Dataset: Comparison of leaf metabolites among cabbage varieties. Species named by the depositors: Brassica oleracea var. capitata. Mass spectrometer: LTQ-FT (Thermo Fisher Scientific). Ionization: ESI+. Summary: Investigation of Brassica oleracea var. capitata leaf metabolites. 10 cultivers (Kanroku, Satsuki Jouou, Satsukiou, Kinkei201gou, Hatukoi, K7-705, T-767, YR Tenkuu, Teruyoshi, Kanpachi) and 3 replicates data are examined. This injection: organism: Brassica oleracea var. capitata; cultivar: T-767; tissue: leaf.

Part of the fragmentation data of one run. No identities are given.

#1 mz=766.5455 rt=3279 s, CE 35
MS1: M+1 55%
335.299; 8
346.727; 3
351.112; 4
379.253; 3
445.429; 5
489.582; 5
497.590; 6
540.614; 6
541.444; 12
555.495; 3
559.570; 3
569.507; 17
581.125; 3
587.468; 100
603.957; 3
625.557; 4
627.578; 5
637.552; 5
647.551; 3
656.579; 10
657.232; 3
675.526; 6
681.102; 5
692.480; 4
731.124; 11
739.408; 7
748.656; 4
749.494; 9

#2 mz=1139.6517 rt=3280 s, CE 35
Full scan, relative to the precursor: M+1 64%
1010.538; 4
1053.624; 3
1081.557; 100
1111.551; 3
1120.988; 3
1121.612; 36

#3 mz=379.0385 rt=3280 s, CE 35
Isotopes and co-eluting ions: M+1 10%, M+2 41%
309.991; 31
310.960; 100

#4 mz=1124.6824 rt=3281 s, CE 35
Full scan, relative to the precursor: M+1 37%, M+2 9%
994.585; 3
995.710; 7
1037.711; 2
1038.683; 4
1065.648; 53
1066.628; 100
1096.714; 4
1105.709; 12
1106.641; 23

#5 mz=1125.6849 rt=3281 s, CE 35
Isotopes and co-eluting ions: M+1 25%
864.514; 2
995.061; 2
995.714; 5
996.651; 6
1038.777; 2
1039.659; 3
1066.584; 100
1067.592; 82
1096.527; 4
1097.734; 3
1106.680; 23
1107.677; 22

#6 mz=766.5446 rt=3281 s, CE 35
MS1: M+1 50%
215.064; 3
227.274; 7
337.250; 4
375.352; 5
435.892; 3
463.432; 3
475.564; 3
495.273; 3
506.570; 6
513.403; 3
540.270; 4
541.337; 5
569.382; 7
583.715; 4
587.375; 100
610.375; 3
627.441; 4
637.537; 5
638.408; 5
655.418; 6
656.472; 4
692.266; 3
695.509; 3
713.295; 3
719.603; 4
739.420; 14
740.766; 4
748.499; 11

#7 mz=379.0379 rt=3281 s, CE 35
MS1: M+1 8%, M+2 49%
310.134; 41
311.013; 100

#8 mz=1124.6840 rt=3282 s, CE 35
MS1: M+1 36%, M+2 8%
898.638; 2
994.615; 7
995.670; 7
1037.630; 4
1038.640; 4
1065.708; 100
1066.633; 88
1095.621; 4
1096.655; 3
1105.681; 22
1106.608; 22

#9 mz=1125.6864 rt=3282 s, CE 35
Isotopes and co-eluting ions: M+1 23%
864.449; 2
995.672; 7
996.614; 5
1038.643; 3
1039.711; 4
1066.140; 22
1066.871; 100
1067.714; 82
1096.611; 4
1097.676; 5
1106.635; 23
1107.629; 28

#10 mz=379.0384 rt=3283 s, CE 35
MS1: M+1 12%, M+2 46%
309.997; 32
310.971; 100

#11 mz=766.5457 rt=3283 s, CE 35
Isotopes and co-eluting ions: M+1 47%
309.125; 7
337.387; 6
343.422; 5
381.266; 6
417.394; 5
432.487; 4
495.745; 6
497.419; 14
539.338; 4
541.510; 6
542.326; 6
557.107; 5
569.347; 12
587.470; 100
637.362; 4
639.655; 7
649.535; 6
654.275; 5
655.345; 6
656.438; 19
661.240; 5
680.429; 4
681.484; 7
707.307; 5
730.545; 7
731.336; 18
739.623; 6
748.629; 13

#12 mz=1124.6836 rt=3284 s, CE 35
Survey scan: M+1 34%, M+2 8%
863.520; 2
864.622; 2
994.567; 8
995.607; 8
1037.672; 4
1038.598; 5
1065.633; 92
1066.656; 100
1067.622; 2
1095.711; 3
1096.708; 4
1105.671; 22
1106.639; 26

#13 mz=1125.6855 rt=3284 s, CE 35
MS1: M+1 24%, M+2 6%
864.540; 2
899.573; 2
995.568; 6
996.689; 6
1038.523; 3
1039.549; 4
1066.598; 76
1067.633; 100
1096.705; 2
1097.623; 3
1106.591; 17
1107.636; 26

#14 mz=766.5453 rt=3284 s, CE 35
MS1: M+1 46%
243.271; 2
251.165; 3
337.406; 4
401.197; 2
466.448; 3
475.198; 5
477.782; 3
483.509; 3
489.436; 7
525.611; 2
541.466; 9
569.417; 12
580.797; 2
587.373; 100
588.045; 4
598.267; 2
626.585; 5
637.723; 5
649.244; 3
652.624; 3
655.445; 4
656.362; 9
669.344; 3
683.452; 4
722.329; 2
731.421; 20
739.573; 2
749.236; 9

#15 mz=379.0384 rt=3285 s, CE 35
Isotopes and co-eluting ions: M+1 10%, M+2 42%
309.998; 31
311.006; 100

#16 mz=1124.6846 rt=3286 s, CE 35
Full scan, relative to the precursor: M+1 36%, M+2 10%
863.528; 3
994.607; 8
995.624; 5
1037.605; 4
1038.619; 3
1065.654; 100
1066.624; 88
1095.636; 3
1096.653; 3
1105.758; 25
1106.680; 20

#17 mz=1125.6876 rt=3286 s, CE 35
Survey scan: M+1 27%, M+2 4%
864.464; 2
899.521; 2
995.625; 6
996.565; 5
1038.659; 3
1039.699; 3
1066.575; 100
1067.639; 69
1096.620; 3
1097.692; 2
1106.664; 22
1107.644; 19

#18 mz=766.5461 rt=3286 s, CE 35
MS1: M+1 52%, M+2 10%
337.305; 6
407.098; 2
424.273; 4
435.130; 3
437.717; 2
469.304; 3
497.543; 3
499.428; 2
512.747; 2
541.540; 7
567.539; 2
569.450; 13
587.390; 100
599.602; 3
607.502; 2
609.433; 3
626.699; 9
627.443; 3
634.636; 3
636.590; 4
637.679; 6
655.368; 4
656.532; 9
717.451; 2
731.245; 7
747.513; 5
748.424; 4
749.461; 8

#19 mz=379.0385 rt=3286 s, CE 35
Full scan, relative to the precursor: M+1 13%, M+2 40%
310.146; 45
311.006; 100

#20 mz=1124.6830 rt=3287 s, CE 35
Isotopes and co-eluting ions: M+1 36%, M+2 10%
863.488; 2
864.472; 3
994.602; 6
995.580; 6
1037.743; 2
1038.667; 3
1065.663; 89
1066.649; 100
1095.625; 4
1096.728; 3
1105.646; 20
1106.632; 25

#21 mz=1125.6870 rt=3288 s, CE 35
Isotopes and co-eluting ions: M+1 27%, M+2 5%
995.774; 3
996.724; 6
1039.551; 4
1066.584; 62
1067.613; 100
1096.641; 2
1097.731; 4
1106.635; 13
1107.684; 26

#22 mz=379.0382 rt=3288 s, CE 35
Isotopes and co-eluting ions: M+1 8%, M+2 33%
309.988; 28
310.976; 100

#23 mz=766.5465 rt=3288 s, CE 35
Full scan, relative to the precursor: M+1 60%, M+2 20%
255.238; 6
311.197; 7
329.309; 7
485.518; 13
494.123; 7
502.594; 7
507.574; 6
513.383; 9
519.605; 8
527.812; 7
540.259; 16
555.109; 8
564.596; 6
569.545; 19
585.301; 16
587.379; 100
594.611; 10
610.519; 6
619.515; 7
637.079; 7
653.629; 7
654.737; 11
730.862; 20
734.164; 7
738.373; 8
739.567; 12
749.532; 8
762.430; 6

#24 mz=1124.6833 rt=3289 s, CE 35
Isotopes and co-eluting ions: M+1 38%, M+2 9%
994.631; 5
995.641; 7
1037.758; 2
1038.674; 4
1065.622; 51
1066.614; 100
1067.565; 2
1096.670; 4
1105.671; 11
1106.630; 27

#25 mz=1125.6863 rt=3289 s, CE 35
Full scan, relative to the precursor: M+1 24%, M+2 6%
995.585; 5
996.618; 3
1038.754; 3
1039.735; 2
1066.586; 100
1067.625; 56
1096.622; 4
1097.712; 2
1106.676; 22
1107.697; 15

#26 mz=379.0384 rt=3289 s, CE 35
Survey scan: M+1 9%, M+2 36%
310.004; 32
310.966; 100

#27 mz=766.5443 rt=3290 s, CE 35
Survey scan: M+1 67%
233.178; 5
335.120; 8
337.250; 11
371.439; 24
513.389; 7
514.467; 6
531.461; 8
541.513; 18
555.638; 5
569.578; 32
586.600; 26
587.548; 100
596.468; 14
610.530; 7
621.864; 12
626.220; 10
649.209; 8
655.479; 14
656.486; 23
681.515; 10
695.882; 7
731.257; 16
735.364; 5
738.618; 6
740.446; 5
747.772; 6
748.588; 12
750.006; 7

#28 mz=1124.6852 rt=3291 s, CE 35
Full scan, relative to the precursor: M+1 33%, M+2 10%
864.484; 2
994.556; 4
995.573; 8
1037.684; 2
1038.660; 4
1065.646; 53
1066.641; 100
1067.573; 2
1096.622; 3
1105.722; 13
1106.620; 25

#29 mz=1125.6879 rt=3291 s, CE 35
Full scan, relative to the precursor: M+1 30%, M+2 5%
864.504; 2
995.094; 3
995.737; 5
996.628; 5
1038.745; 3
1039.618; 2
1066.628; 100
1067.628; 69
1096.618; 3
1097.622; 3
1106.634; 22
1107.653; 17

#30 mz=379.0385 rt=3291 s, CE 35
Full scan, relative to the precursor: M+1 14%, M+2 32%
310.005; 31
311.008; 100

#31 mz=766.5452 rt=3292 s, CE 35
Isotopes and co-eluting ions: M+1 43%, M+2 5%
283.249; 4
371.177; 4
428.995; 4
435.972; 4
459.732; 3
475.366; 6
484.262; 3
513.253; 7
541.279; 6
559.441; 10
568.371; 3
569.683; 18
584.461; 4
587.450; 100
603.488; 5
619.446; 4
623.539; 5
626.517; 4
627.315; 8
649.257; 3
654.623; 5
655.575; 5
656.386; 6
708.251; 7
710.388; 3
731.215; 5
739.552; 4
749.284; 7

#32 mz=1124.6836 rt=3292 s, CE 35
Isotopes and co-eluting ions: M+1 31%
994.565; 6
995.599; 5
1037.624; 3
1038.685; 4
1065.601; 75
1066.635; 100
1095.605; 2
1096.674; 4
1105.686; 18
1106.650; 24

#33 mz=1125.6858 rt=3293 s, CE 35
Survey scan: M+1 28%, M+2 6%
864.369; 2
865.630; 2
995.647; 6
996.634; 6
1038.531; 3
1039.625; 4
1063.754; 2
1066.612; 94
1067.643; 100
1096.679; 4
1097.725; 4
1106.632; 20
1107.652; 26

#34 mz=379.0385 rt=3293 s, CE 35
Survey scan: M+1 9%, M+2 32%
309.995; 34
310.991; 100

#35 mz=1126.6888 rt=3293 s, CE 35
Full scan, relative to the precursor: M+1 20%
996.585; 5
997.662; 7
1039.647; 2
1040.635; 3
1066.803; 9
1067.753; 49
1068.642; 100
1098.746; 3
1107.524; 9
1108.655; 30

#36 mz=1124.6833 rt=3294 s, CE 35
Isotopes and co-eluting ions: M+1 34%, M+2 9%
863.438; 3
864.507; 2
898.566; 2
994.611; 7
995.621; 6
1037.694; 3
1038.703; 4
1065.723; 95
1066.665; 100
1095.622; 4
1096.602; 4
1105.696; 23
1106.641; 25

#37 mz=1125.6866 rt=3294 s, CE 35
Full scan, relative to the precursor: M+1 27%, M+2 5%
864.505; 2
995.446; 9
996.596; 8
1038.593; 3
1039.645; 5
1066.075; 17
1066.781; 100
1067.661; 93
1068.532; 2
1096.573; 3
1097.815; 5
1106.740; 21
1107.680; 27

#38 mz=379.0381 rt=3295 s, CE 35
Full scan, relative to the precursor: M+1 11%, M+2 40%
309.999; 31
310.981; 100

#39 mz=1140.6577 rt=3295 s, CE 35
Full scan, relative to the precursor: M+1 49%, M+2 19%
1010.675; 3
1011.565; 4
1053.687; 2
1054.634; 3
1081.623; 86
1082.574; 100
1111.592; 2
1112.547; 2
1121.656; 33
1122.645; 38

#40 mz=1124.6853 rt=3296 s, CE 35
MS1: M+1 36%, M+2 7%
864.537; 2
898.514; 2
994.551; 6
995.640; 6
1037.651; 3
1038.612; 3
1065.644; 87
1066.613; 100
1095.634; 3
1096.749; 4
1105.696; 21
1106.608; 26

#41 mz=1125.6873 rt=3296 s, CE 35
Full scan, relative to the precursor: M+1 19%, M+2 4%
995.667; 5
996.687; 8
1039.717; 4
1066.129; 12
1066.874; 61
1067.672; 100
1097.691; 5
1106.534; 12
1107.615; 29

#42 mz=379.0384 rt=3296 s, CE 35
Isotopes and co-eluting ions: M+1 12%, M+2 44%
310.129; 45
311.015; 100

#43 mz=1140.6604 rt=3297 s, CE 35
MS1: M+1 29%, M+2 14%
1010.533; 4
1011.593; 4
1053.574; 3
1054.710; 3
1081.578; 98
1082.607; 100
1111.643; 4
1112.670; 2
1121.621; 34
1122.615; 38

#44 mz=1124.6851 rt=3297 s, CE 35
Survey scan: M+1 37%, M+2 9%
994.601; 3
995.595; 6
1038.687; 3
1065.577; 29
1066.622; 100
1096.667; 4
1105.861; 7
1106.711; 20

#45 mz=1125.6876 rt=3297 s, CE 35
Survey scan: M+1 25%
995.644; 7
996.650; 5
1038.684; 4
1039.751; 4
1066.621; 100
1067.626; 93
1096.591; 4
1097.651; 4
1106.599; 22
1107.663; 24

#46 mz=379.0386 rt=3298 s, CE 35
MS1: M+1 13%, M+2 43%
310.133; 39
311.036; 100

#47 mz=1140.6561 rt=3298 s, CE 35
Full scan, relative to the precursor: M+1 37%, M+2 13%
1010.488; 3
1011.645; 4
1054.617; 4
1081.568; 64
1082.592; 100
1112.691; 2
1121.612; 22
1122.627; 37

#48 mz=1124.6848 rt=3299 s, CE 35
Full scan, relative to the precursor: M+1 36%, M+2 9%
864.483; 2
994.616; 6
995.621; 7
1037.631; 3
1038.749; 4
1065.660; 77
1066.668; 100
1067.624; 2
1095.624; 3
1096.721; 5
1105.700; 16
1106.655; 27

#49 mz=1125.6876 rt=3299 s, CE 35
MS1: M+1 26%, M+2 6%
864.436; 3
899.766; 2
995.595; 6
996.565; 6
1038.627; 3
1039.657; 2
1066.611; 100
1067.628; 93
1096.626; 4
1097.729; 4
1106.672; 22
1107.657; 25

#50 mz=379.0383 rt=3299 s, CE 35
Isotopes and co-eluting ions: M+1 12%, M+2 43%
309.999; 32
310.981; 100

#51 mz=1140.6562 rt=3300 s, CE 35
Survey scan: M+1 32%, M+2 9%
1010.595; 4
1011.562; 3
1053.641; 3
1054.709; 2
1081.628; 100
1082.634; 78
1111.568; 3
1112.667; 2
1121.617; 34
1122.595; 30
